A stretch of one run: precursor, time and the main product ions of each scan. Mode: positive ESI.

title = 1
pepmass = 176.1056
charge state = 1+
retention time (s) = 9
79.0554|5
82.0540|32
83.0614|7
86.0249|5
87.0453|7
88.0221|28
93.0456|8
94.0539|24
95.0617|15
95.0870|4
108.0698|19
120.0574|6
121.0664|5
134.0716|52
135.0793|100
135.1185|4
136.0870|5
149.0240|6
149.0614|4
159.1181|5
161.0840|6
176.1055|65
END

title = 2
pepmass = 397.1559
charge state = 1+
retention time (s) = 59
120.0824|10
125.0976|10
139.0520|8
143.1083|10
159.0347|5
169.0472|100
170.0531|9
181.0740|5
183.1018|13
185.0150|24
188.0724|5
203.0225|83
216.9908|34
217.0780|10
221.0368|36
227.0824|5
251.1002|86
252.1080|12
265.0095|10
337.1405|4
357.0370|11
375.0417|46
END

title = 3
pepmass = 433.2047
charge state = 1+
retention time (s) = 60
144.0810|3
146.0600|19
147.0656|2
159.0920|3
169.0862|3
188.0705|100
189.0740|14
205.0971|32
206.1002|4
211.1841|3
216.9906|8
218.9953|3
275.0220|4
293.0370|3
END

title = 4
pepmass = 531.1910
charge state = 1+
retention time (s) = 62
125.0969|5
137.0611|2
181.0733|3
188.0724|4
199.0670|2
216.9919|3
246.9994|8
265.0056|15
353.0807|8
371.0834|100
372.0858|22
373.0882|4
389.0934|36
390.1021|6
END

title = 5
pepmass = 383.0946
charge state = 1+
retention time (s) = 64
86.0611|1
87.0451|1
114.0928|1
120.0823|3
136.0773|3
139.0516|1
140.0700|3
181.0742|2
185.0420|18
186.0470|1
188.0715|4
191.0125|1
191.0315|1
205.1004|1
221.0424|12
222.0493|1
246.9975|1
265.0092|3
280.1771|4
338.1735|1
342.0703|2
383.0948|100
END

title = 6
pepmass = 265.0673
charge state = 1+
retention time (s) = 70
86.0979|11
99.0455|10
103.0401|4
109.0662|8
112.0999|14
113.9640|14
120.0824|19
136.0753|10
137.0186|24
141.0014|9
166.0861|38
173.0207|9
191.0325|11
207.0680|18
207.1024|21
221.1308|7
224.1285|4
247.1106|8
249.0903|13
249.1266|9
255.0421|5
265.0712|100
END

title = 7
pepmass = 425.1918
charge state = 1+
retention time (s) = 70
120.0824|3
140.0699|4
146.0601|16
184.0763|3
188.0467|3
188.0706|100
189.0740|14
205.0971|36
206.1009|5
END

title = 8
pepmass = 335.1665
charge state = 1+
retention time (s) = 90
84.0820|1
86.0612|1
86.0977|1
95.0501|1
99.0456|2
109.0662|1
116.0720|1
121.0407|1
129.1036|1
135.0046|2
139.0517|2
317.1244|2
319.1288|3
335.1674|100
END

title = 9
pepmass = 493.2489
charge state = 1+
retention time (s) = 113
111.0421|3
185.0807|3
199.0940|3
251.1246|3
375.1981|12
390.2095|41
391.2123|8
416.1882|4
433.2154|100
434.2190|23
435.2214|2
493.2476|57
END

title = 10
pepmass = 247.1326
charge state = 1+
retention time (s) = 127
85.0402|54
93.0703|26
95.0496|62
105.0703|31
109.0651|27
119.0857|43
123.0807|69
131.0856|49
135.0805|24
137.0598|30
145.1012|47
159.0804|68
159.1190|28
161.0959|27
187.0757|27
187.1115|31
189.0908|39
199.1117|100
201.1274|33
211.1125|40
217.1222|30
229.1230|41
END

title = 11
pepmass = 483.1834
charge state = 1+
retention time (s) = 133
86.0969|1
87.0455|1
137.0598|1
184.0734|1
215.1394|1
275.0782|1
335.0939|1
351.1429|1
483.1838|100
END

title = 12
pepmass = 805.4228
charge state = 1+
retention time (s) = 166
79.0554|1
81.0346|1
86.0978|1
89.0611|1
121.1023|1
123.0454|1
125.0607|1
137.0610|1
151.0411|3
163.0771|1
167.0716|1
181.0523|5
205.0488|1
205.0875|1
227.0616|1
245.0734|4
249.1143|1
263.0843|3
295.1673|1
746.4371|3
747.4286|2
805.4202|100
END

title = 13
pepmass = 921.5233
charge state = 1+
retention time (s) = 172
921.5230|100
END

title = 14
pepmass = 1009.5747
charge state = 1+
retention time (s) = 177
1009.5760|100
END

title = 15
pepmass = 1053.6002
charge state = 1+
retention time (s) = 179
1051.5995|1
1053.6018|100
END

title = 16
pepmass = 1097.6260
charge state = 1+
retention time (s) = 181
1097.6277|100
END

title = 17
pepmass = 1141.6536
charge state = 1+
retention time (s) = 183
1141.6545|100
END

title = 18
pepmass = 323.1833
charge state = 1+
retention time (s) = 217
81.0705|2
89.0602|3
93.0704|2
95.0497|2
95.0860|3
97.0654|2
99.0445|3
107.0858|3
109.0651|2
119.0857|2
121.0652|2
123.0806|2
125.0961|2
135.0805|3
137.0962|2
145.1011|2
153.0909|2
165.0906|2
289.1852|2
305.1791|2
307.1963|2
323.1826|100
END

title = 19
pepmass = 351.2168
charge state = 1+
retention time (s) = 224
81.0712|9
89.0602|9
93.0704|11
95.0860|12
99.0445|21
101.0601|10
107.0859|14
109.0651|10
119.0872|9
121.1014|9
123.0806|10
125.0962|20
137.0979|8
149.0960|10
167.1068|9
183.1018|11
189.1302|8
209.1204|13
293.1740|8
315.2007|9
333.2058|15
351.2203|100
END

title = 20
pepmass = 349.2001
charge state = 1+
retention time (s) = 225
81.0704|5
89.0602|10
93.0703|6
95.0870|6
99.0445|9
101.0601|6
107.0860|8
109.0664|6
123.0806|5
125.0964|8
133.0627|5
135.0805|5
149.0961|6
163.0736|5
175.0731|10
183.1015|5
190.0965|5
233.1150|5
291.1624|5
315.2007|6
333.2051|10
349.1987|100
END

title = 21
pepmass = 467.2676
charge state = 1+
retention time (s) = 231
81.0715|14
89.0613|38
93.0716|21
95.0872|16
99.0458|37
107.0873|20
109.0666|18
109.1029|14
121.0415|41
121.1030|15
123.0444|15
123.0824|16
125.0981|19
133.0879|17
133.1032|14
165.0905|15
225.1143|14
251.1302|25
351.1785|16
449.2628|42
450.2675|14
467.2661|100
END

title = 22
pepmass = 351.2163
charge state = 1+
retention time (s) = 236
81.0705|11
93.0713|10
95.0859|12
99.0445|14
107.0872|13
109.0651|11
109.1015|10
111.0821|8
119.0872|11
121.1015|7
123.0805|11
125.0978|12
133.1013|8
135.0805|9
145.0863|8
149.0982|9
163.1116|7
165.0908|8
209.1204|7
289.1845|7
333.2114|7
351.2206|100
END

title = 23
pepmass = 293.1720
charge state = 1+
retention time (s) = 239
81.0705|71
93.0703|98
95.0860|92
99.0445|77
99.0809|85
105.0703|54
107.0859|90
109.0663|62
119.0872|63
121.1013|60
123.0435|88
123.0807|85
125.0598|50
127.1119|65
133.1012|68
135.0805|51
147.1168|69
149.0961|67
151.1117|62
275.1683|56
275.2051|52
276.1647|100
END

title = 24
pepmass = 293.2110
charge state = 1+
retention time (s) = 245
81.0704|67
93.0704|58
95.0496|80
95.0860|71
99.0809|52
105.0702|42
107.0859|69
109.0651|42
109.1015|47
119.0857|46
121.1013|51
123.0806|50
125.0977|42
127.1118|42
133.1013|47
147.1167|41
149.0961|56
151.1117|84
163.1118|51
209.1171|100
275.2049|39
277.2210|73
END

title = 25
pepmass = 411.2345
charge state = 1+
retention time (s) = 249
81.0705|12
89.0603|9
93.0704|13
95.0860|16
97.1017|11
99.0447|12
107.0859|16
109.0651|11
109.1015|14
119.0857|9
121.1013|11
123.0807|14
125.0963|20
135.0805|10
149.0962|11
155.1068|10
183.1016|9
195.1000|9
240.1589|10
310.2737|14
351.2208|12
411.2352|100
END

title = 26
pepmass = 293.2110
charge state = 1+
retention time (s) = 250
81.0705|64
93.0704|89
95.0496|80
95.0861|81
99.0809|57
107.0860|84
109.1015|56
119.0857|48
121.1014|58
123.0807|57
125.0963|48
127.1120|43
133.1013|56
137.0962|41
145.1011|40
147.1169|52
149.0962|42
151.1119|100
165.1276|44
275.2051|51
277.1844|45
277.2205|50
END

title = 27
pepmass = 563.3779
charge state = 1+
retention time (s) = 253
89.0602|2
95.0860|1
107.0858|1
109.0663|1
123.0806|1
125.0963|1
133.0860|1
189.1148|1
213.1120|1
227.1310|1
563.3765|100
END

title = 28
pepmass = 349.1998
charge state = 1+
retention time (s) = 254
81.0704|8
93.0704|7
95.0870|7
97.0664|5
99.0444|7
99.0819|5
105.0703|4
107.0860|9
109.0651|5
109.1016|5
119.0872|4
121.0650|4
121.1015|6
123.0806|6
125.0963|6
133.1014|5
135.0824|5
145.1010|4
149.0962|4
331.1960|4
333.2104|5
349.1986|100
END

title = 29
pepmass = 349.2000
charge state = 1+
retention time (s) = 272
81.0713|12
91.0547|11
93.0704|9
95.0861|11
99.0444|9
99.0808|6
105.0704|6
107.0858|12
109.0653|10
109.1015|7
119.0857|8
121.1014|8
123.0821|7
125.0961|8
133.1030|8
135.1185|6
147.1187|7
149.0962|7
151.1116|7
167.1066|7
333.2122|9
349.1987|100
END

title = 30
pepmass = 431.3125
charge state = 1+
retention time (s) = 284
95.0860|2
97.1017|3
107.0859|2
119.0858|4
125.0962|4
133.0649|11
135.0806|3
217.1433|4
254.2478|100
255.2509|21
268.2631|3
298.2739|17
299.2771|4
415.2681|2
END

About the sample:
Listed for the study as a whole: Homo sapiens, environmental samples
Instrument: Orbitrap (Q-Exactive)
Preparation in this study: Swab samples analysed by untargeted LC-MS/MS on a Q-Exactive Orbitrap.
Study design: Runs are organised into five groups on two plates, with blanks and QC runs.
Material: swab
